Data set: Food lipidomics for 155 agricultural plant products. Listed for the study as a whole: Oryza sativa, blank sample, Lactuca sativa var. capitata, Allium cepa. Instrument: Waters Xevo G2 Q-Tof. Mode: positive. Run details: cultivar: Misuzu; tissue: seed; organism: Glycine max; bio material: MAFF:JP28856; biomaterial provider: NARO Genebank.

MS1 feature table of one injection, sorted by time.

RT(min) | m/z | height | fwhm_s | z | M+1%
8.94 | 883.283 | 9.4e2 | 23 | - | -
8.94 | 898.922 | 6.4e2 | 15 | - | -
8.97 | 984.849 | 1.3e3 | 11 | - | -
9.01 | 121.122 | 1.7e3 | 32 | - | -
9.01 | 974.835 | 1.5e3 | 15 | - | -
9.01 | 948.862 | 1.2e3 | 11 | - | -
9.01 | 170.132 | 1.1e3 | 28 | - | -
9.01 | 988.823 | 7.7e2 | 13 | - | -
9.01 | 986.852 | 6.7e2 | 15 | - | -
9.05 | 419.316 | 2.0e3 | 17 | - | -
9.05 | 922.728 | 1.5e3 | 11 | - | -
9.05 | 1004.912 | 1.3e3 | 19 | - | -
9.08 | 251.186 | 1.5e3 | 17 | - | -
9.08 | 129.102 | 9.9e2 | 17 | - | -
9.08 | 1042.904 | 8.3e2 | 11 | - | -
9.08 | 427.376 | 7.7e2 | 13 | - | -
9.12 | 980.875 | 2.0e3 | 13 | - | -
9.19 | 948.842 | 1.6e3 | 11 | - | -
9.19 | 1001.884 | 1.2e3 | 17 | - | -
9.19 | 875.961 | 9.3e2 | 13 | - | -
9.22 | 993.853 | 1.2e3 | 15 | - | -
9.22 | 1000.894 | 1.0e3 | 31 | - | -
9.22 | 879.936 | 6.3e2 | 13 | - | -
9.26 | 886.767 | 1.7e3 | 19 | - | -
9.26 | 886.271 | 6.1e2 | 13 | - | -
9.30 | 920.865 | 7.9e2 | 12 | - | -
9.33 | 976.858 | 1.8e3 | 27 | 1 | 67
9.33 | 986.857 | 1.2e3 | 13 | - | -
9.33 | 924.758 | 1.1e3 | 15 | - | -
9.33 | 1002.878 | 9.9e2 | 19 | 1 | 94
9.33 | 987.882 | 7.6e2 | 21 | - | -
9.37 | 959.897 | 6.5e2 | 15 | - | -
9.37 | 912.762 | 6.4e2 | 19 | - | -
9.37 | 901.503 | 5.6e2 | 11 | - | -
9.40 | 147.930 | 1.8e3 | 19 | - | -
9.40 | 894.739 | 1.5e3 | 17 | - | -
9.40 | 188.961 | 1.1e3 | 17 | - | -
9.40 | 848.774 | 9.7e2 | 17 | - | -
9.40 | 909.772 | 9.4e2 | 15 | - | -
9.43 | 875.790 | 2.2e3 | 27 | - | -
9.43 | 928.544 | 1.2e3 | 15 | - | -
9.43 | 929.276 | 9.0e2 | 8 | - | -
9.43 | 986.879 | 8.3e2 | 21 | - | -
9.47 | 976.875 | 1.7e3 | 23 | - | -
9.47 | 930.697 | 1.6e3 | 12 | - | -
9.47 | 870.739 | 1.3e3 | 21 | - | -
9.47 | 1059.937 | 1.2e3 | 10 | - | -
9.47 | 930.071 | 1.0e3 | 8 | - | -
9.51 | 998.876 | 2.1e3 | 14 | - | -
9.51 | 875.778 | 1.4e3 | 21 | - | -
9.51 | 251.185 | 1.3e3 | 29 | - | -
9.51 | 984.878 | 1.2e3 | 12 | - | -
9.51 | 392.290 | 1.2e3 | 13 | - | -
9.51 | 409.382 | 9.9e2 | 17 | - | -
9.51 | 1012.876 | 7.3e2 | 12 | - | -
9.54 | 873.762 | 1.9e3 | 25 | - | -
9.54 | 279.159 | 1.2e3 | 14 | - | -
9.54 | 171.148 | 9.9e2 | 17 | - | -
9.54 | 871.762 | 7.0e2 | 12 | - | -
9.57 | 966.822 | 2.2e3 | 10 | - | -
9.57 | 706.646 | 2.0e3 | 10 | - | -
9.57 | 228.196 | 1.5e3 | 17 | - | -
9.57 | 872.743 | 1.2e3 | 23 | - | -
9.57 | 392.285 | 1.2e3 | 27 | - | -
9.57 | 1003.897 | 1.0e3 | 23 | - | -
9.57 | 849.768 | 9.2e2 | 21 | - | -
9.57 | 129.100 | 7.4e2 | 14 | - | -
9.57 | 715.514 | 6.1e2 | 19 | - | -
9.61 | 1009.900 | 1.5e3 | 8 | - | -
9.61 | 193.144 | 7.3e2 | 45 | - | -
9.64 | 190.957 | 1.1e3 | 57 | - | -
9.68 | 978.875 | 9.1e2 | 19 | - | -
9.72 | 996.712 | 1.6e3 | 9 | - | -
9.72 | 994.697 | 1.3e3 | 9 | - | -
9.72 | 103.113 | 1.0e3 | 57 | - | -
9.72 | 992.883 | 8.8e2 | 8 | - | -
9.72 | 978.891 | 7.3e2 | 25 | - | -
9.72 | 978.845 | 6.4e2 | 13 | - | -
9.75 | 874.799 | 1.3e3 | 15 | - | -
9.75 | 906.521 | 9.6e2 | 11 | - | -
9.78 | 961.884 | 1.4e3 | 15 | - | -
9.78 | 911.799 | 1.3e3 | 13 | - | -
9.78 | 931.657 | 1.2e3 | 14 | - | -
9.78 | 930.541 | 1.1e3 | 14 | - | -
9.82 | 714.506 | 1.1e3 | 12 | - | -
9.82 | 931.119 | 9.0e2 | 12 | - | -
9.82 | 931.065 | 8.0e2 | 14 | - | -
9.82 | 1021.721 | 7.0e2 | 16 | - | -
9.82 | 928.811 | 6.2e2 | 22 | - | -
9.85 | 931.013 | 1.6e3 | 12 | - | -
9.85 | 1060.945 | 1.4e3 | 10 | 1 | 49
9.85 | 1004.888 | 1.2e3 | 19 | - | -
9.85 | 931.251 | 9.3e2 | 8 | - | -
9.85 | 211.131 | 6.6e2 | 14 | - | -
9.85 | 169.085 | 6.4e2 | 33 | - | -
9.88 | 1001.888 | 1.5e3 | 20 | - | -
9.88 | 1005.909 | 9.1e2 | 21 | - | -
9.92 | 850.800 | 8.1e2 | 8 | - | -
9.96 | 129.104 | 1.0e3 | 32 | - | -
9.96 | 716.523 | 6.0e2 | 24 | - | -
